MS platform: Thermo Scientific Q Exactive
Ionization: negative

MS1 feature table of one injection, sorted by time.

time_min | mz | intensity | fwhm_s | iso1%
15.04 | 375.178 | 1.7e5 | 6 | -
15.04 | 140.009 | 1.5e5 | 5 | -
15.04 | 677.090 | 1.4e5 | 9 | -
15.04 | 713.957 | 1.1e5 | 5 | -
15.05 | 633.125 | 2.4e5 | 21 | -
15.05 | 258.047 | 1.8e5 | 6 | -
15.05 | 180.931 | 1.2e5 | 16 | -
15.05 | 236.999 | 1.1e5 | 4 | -
15.05 | 802.953 | 1.0e5 | 4 | -
15.05 | 176.043 | 1.0e5 | 3 | -
15.05 | 122.023 | 5.7e5 | 2 | -
15.05 | 225.994 | 4.0e5 | 14 | -
15.05 | 82.003 | 2.6e5 | 2 | -
15.05 | 260.975 | 1.8e5 | 16 | -
15.05 | 129.092 | 1.6e5 | 1 | -
15.05 | 576.973 | 1.3e5 | 8 | -
15.05 | 447.062 | 1.2e5 | 1 | -
15.05 | 217.011 | 1.1e5 | 5 | -
15.05 | 95.025 | 1.1e5 | 2 | -
15.06 | 267.090 | 2.4e5 | 13 | -
15.06 | 227.004 | 1.6e5 | 5 | -
15.06 | 248.986 | 1.3e5 | 3 | -
15.06 | 183.013 | 1.1e5 | 10 | -
15.06 | 137.027 | 2.8e5 | 6 | -
15.06 | 185.076 | 2.7e5 | 11 | -
15.06 | 590.966 | 1.2e5 | 2 | -
15.06 | 74.024 | 1.2e5 | 2 | -
15.06 | 137.035 | 1.0e5 | 3 | -
15.06 | 282.056 | 9.0e4 | 2 | -
15.06 | 524.966 | 8.8e4 | 5 | -
15.07 | 197.048 | 5.4e5 | 10 | -
15.07 | 265.074 | 3.8e5 | 9 | -
15.07 | 222.030 | 2.1e5 | 5 | -
15.07 | 101.006 | 1.8e5 | 6 | -
15.07 | 265.016 | 1.7e5 | 26 | -
15.07 | 202.015 | 1.3e5 | 5 | -
15.07 | 327.050 | 1.2e5 | 3 | -
15.07 | 236.065 | 6.7e5 | 40 | -
15.07 | 171.139 | 2.2e5 | 181 | -
15.07 | 294.179 | 1.8e5 | 2 | -
15.07 | 340.050 | 1.4e5 | 2 | -
15.07 | 244.113 | 1.3e5 | 2 | -
15.07 | 181.087 | 1.2e5 | 15 | -
15.07 | 131.091 | 9.4e4 | 2 | -
15.08 | 235.181 | 1.5e5 | 8 | -
15.08 | 293.486 | 1.1e5 | 3 | -
15.09 | 215.015 | 2.6e5 | 11 | -
15.09 | 313.103 | 9.5e4 | 3 | -
15.09 | 130.060 | 9.4e4 | 8 | -
15.09 | 286.973 | 5.3e5 | 19 | -
15.09 | 166.983 | 3.3e5 | 17 | -
15.09 | 516.950 | 1.8e5 | 11 | -
15.09 | 99.037 | 1.1e5 | 12 | -
15.09 | 120.012 | 1.1e5 | 14 | -
15.09 | 281.051 | 9.2e4 | 4 | -
15.10 | 82.003 | 2.7e5 | 2 | -
15.10 | 117.001 | 1.7e5 | 5 | -
15.10 | 655.107 | 1.4e5 | 2 | -
15.10 | 239.039 | 1.3e5 | 3 | -
15.10 | 245.097 | 9.3e4 | 2 | -
15.10 | 110.072 | 8.0e4 | 8 | -
15.10 | 390.294 | 1.9e5 | 24 | -
15.10 | 93.045 | 1.8e5 | 7 | -
15.10 | 316.059 | 1.7e5 | 14 | -
15.10 | 179.056 | 1.1e5 | 3 | -
15.10 | 165.050 | 9.1e4 | 60 | -
15.10 | 483.965 | 7.9e4 | 2 | -
15.10 | 165.022 | 7.8e4 | 5 | -
15.11 | 76.970 | 2.2e5 | 8 | -
15.12 | 434.948 | 1.2e5 | 12 | -
15.12 | 387.266 | 1.0e5 | 4 | -
15.12 | 527.969 | 4.2e5 | 34 | -
15.12 | 197.993 | 1.1e5 | 6 | -
15.12 | 344.958 | 1.1e5 | 7 | -
15.12 | 157.087 | 1.0e5 | 171 | -
15.12 | 141.052 | 9.9e4 | 11 | -
15.13 | 96.969 | 5.4e5 | 13 | -
15.13 | 328.058 | 1.7e5 | 18 | -
15.13 | 305.570 | 1.3e5 | 4 | -
15.13 | 98.974 | 1.0e5 | 5 | -
15.13 | 168.066 | 1.0e5 | 3 | -
15.13 | 103.040 | 8.4e4 | 2 | -
15.13 | 222.911 | 4.1e5 | 7 | -
15.13 | 87.045 | 1.4e5 | 61 | -
15.13 | 223.130 | 1.1e5 | 1 | -
15.14 | 118.051 | 3.1e5 | 23 | -
15.14 | 140.968 | 1.6e5 | 3 | -
15.14 | 73.029 | 3.8e5 | 2 | -
15.14 | 140.985 | 1.4e5 | 2 | -
15.14 | 228.118 | 9.7e4 | 61 | -
15.15 | 82.003 | 1.6e5 | 2 | -
15.15 | 136.051 | 1.4e5 | 46 | -
15.16 | 225.168 | 1.2e5 | 9 | -
15.16 | 73.029 | 4.5e5 | 3 | -
15.16 | 104.035 | 3.9e5 | 21 | -
15.16 | 222.916 | 2.9e5 | 2 | -
15.17 | 262.954 | 1.1e5 | 13 | -
15.17 | 82.003 | 1.8e5 | 2 | -
15.17 | 304.857 | 9.4e4 | 2 | -
15.17 | 152.035 | 9.1e4 | 65 | -
15.17 | 173.957 | 9.1e4 | 4 | -
15.17 | 106.041 | 8.0e4 | 4 | -
15.18 | 224.165 | 5.7e5 | 10 | -
15.18 | 176.983 | 4.9e5 | 34 | -
15.18 | 232.979 | 1.7e5 | 10 | -
15.18 | 78.959 | 3.3e5 | 3 | -
15.19 | 278.000 | 2.5e5 | 7 | -
15.19 | 201.071 | 1.1e5 | 10 | -
15.19 | 320.047 | 1.5e5 | 7 | -
15.20 | 352.945 | 1.8e5 | 24 | -
15.20 | 258.986 | 1.8e5 | 19 | -
15.20 | 141.966 | 1.5e5 | 4 | -
15.20 | 135.971 | 1.1e5 | 9 | -
15.21 | 239.039 | 2.0e5 | 7 | -
15.21 | 448.003 | 1.3e5 | 29 | -
15.21 | 119.976 | 1.1e5 | 8 | -
15.21 | 157.994 | 1.0e5 | 39 | -
15.21 | 148.970 | 8.4e4 | 6 | -
15.21 | 189.012 | 8.4e4 | 4 | -
15.22 | 138.020 | 4.3e5 | 14 | -
15.22 | 154.947 | 3.7e5 | 11 | -
15.22 | 78.959 | 3.7e5 | 3 | -
15.22 | 243.083 | 9.6e4 | 23 | -
15.23 | 281.107 | 3.9e5 | 10 | -
15.23 | 101.981 | 2.6e5 | 13 | -
15.23 | 200.023 | 1.3e5 | 9 | -
15.24 | 76.970 | 2.5e5 | 5 | -
15.24 | 132.923 | 1.2e5 | 8 | -
15.24 | 96.960 | 1.0e5 | 11 | -
15.24 | 172.957 | 6.8e5 | 12 | -
15.24 | 105.989 | 5.4e5 | 8 | -
15.24 | 115.920 | 1.5e5 | 10 | -
15.24 | 135.045 | 1.5e5 | 182 | -
15.25 | 204.970 | 5.2e5 | 31 | -
15.25 | 73.029 | 4.6e5 | 166 | -
15.25 | 255.233 | 3.6e5 | 180 | -
15.25 | 96.976 | 3.0e5 | 7 | -
15.25 | 235.953 | 2.2e5 | 9 | -
15.25 | 237.952 | 9.7e4 | 5 | -
15.26 | 156.997 | 1.8e5 | 24 | -
15.26 | 114.934 | 1.8e5 | 6 | -
15.26 | 199.170 | 1.3e5 | 173 | -
15.26 | 118.926 | 1.0e5 | 6 | -
15.26 | 106.041 | 9.8e4 | 2 | -
15.27 | 117.928 | 3.8e5 | 7 | 10
15.27 | 99.925 | 2.3e5 | 5 | -
15.27 | 160.935 | 1.6e5 | 6 | -
15.27 | 132.030 | 1.3e5 | 124 | -
15.28 | 105.989 | 5.6e5 | 3 | -
15.28 | 76.970 | 2.3e5 | 2 | -
15.28 | 159.939 | 1.3e5 | 8 | -
15.29 | 116.071 | 6.7e5 | 147 | -
15.29 | 98.024 | 2.5e5 | 17 | -
15.30 | 186.103 | 1.6e5 | 54 | -
15.30 | 223.124 | 1.3e5 | 4 | -
15.30 | 115.003 | 1.2e5 | 3 | -
15.32 | 89.024 | 3.7e5 | 14 | -
15.32 | 223.128 | 9.8e4 | 4 | -
15.33 | 85.999 | 6.2e5 | 51 | -
15.33 | 141.966 | 9.5e4 | 5 | -
15.33 | 78.959 | 4.0e5 | 8 | -
15.33 | 144.975 | 9.1e4 | 31 | -
15.34 | 283.264 | 1.6e5 | 78 | 23
15.34 | 117.019 | 1.1e5 | 162 | -
15.34 | 305.068 | 4.0e5 | 72 | -
15.35 | 76.970 | 1.9e5 | 5 | -
15.35 | 131.090 | 7.9e4 | 99 | -
15.36 | 89.024 | 3.9e5 | 7 | -
15.36 | 142.075 | 8.2e4 | 6 | -
15.38 | 270.942 | 1.5e5 | 48 | -
15.38 | 129.092 | 1.3e5 | 88 | -
15.39 | 155.065 | 1.3e5 | 14 | -
15.39 | 116.972 | 1.1e5 | 6 | -
15.41 | 112.985 | 1.1e5 | 164 | -
15.44 | 100.985 | 1.4e5 | 34 | -
15.44 | 162.960 | 9.7e4 | 42 | -
15.44 | 310.934 | 9.1e4 | 28 | -
15.50 | 134.895 | 2.4e5 | 9 | -
15.53 | 71.013 | 8.7e4 | 165 | -
15.55 | 116.972 | 8.6e4 | 19 | -
15.57 | 140.964 | 7.1e5 | 2 | -
15.60 | 155.065 | 1.3e5 | 18 | -
15.62 | 134.047 | 5.5e5 | 159 | -
15.65 | 140.963 | 7.1e5 | 2 | -
15.71 | 251.097 | 1.0e5 | 17 | -
15.72 | 156.998 | 1.2e5 | 2 | -
15.74 | 140.962 | 5.8e5 | 3 | -
15.75 | 293.175 | 6.7e5 | 180 | -
15.75 | 147.067 | 1.0e5 | 17 | -
15.76 | 141.069 | 5.5e5 | 4 | -
15.78 | 141.071 | 5.2e5 | 2 | -
15.80 | 141.069 | 5.1e5 | 5 | -
15.83 | 140.964 | 3.6e5 | 2 | -
15.85 | 105.989 | 6.9e5 | 128 | -
15.88 | 141.070 | 4.4e5 | 5 | -
15.89 | 278.000 | 4.3e5 | 23 | -
15.90 | 247.990 | 8.0e4 | 16 | -
15.91 | 140.963 | 4.2e5 | 2 | -
15.92 | 155.065 | 1.1e5 | 3 | -
15.92 | 141.071 | 3.1e5 | 2 | -
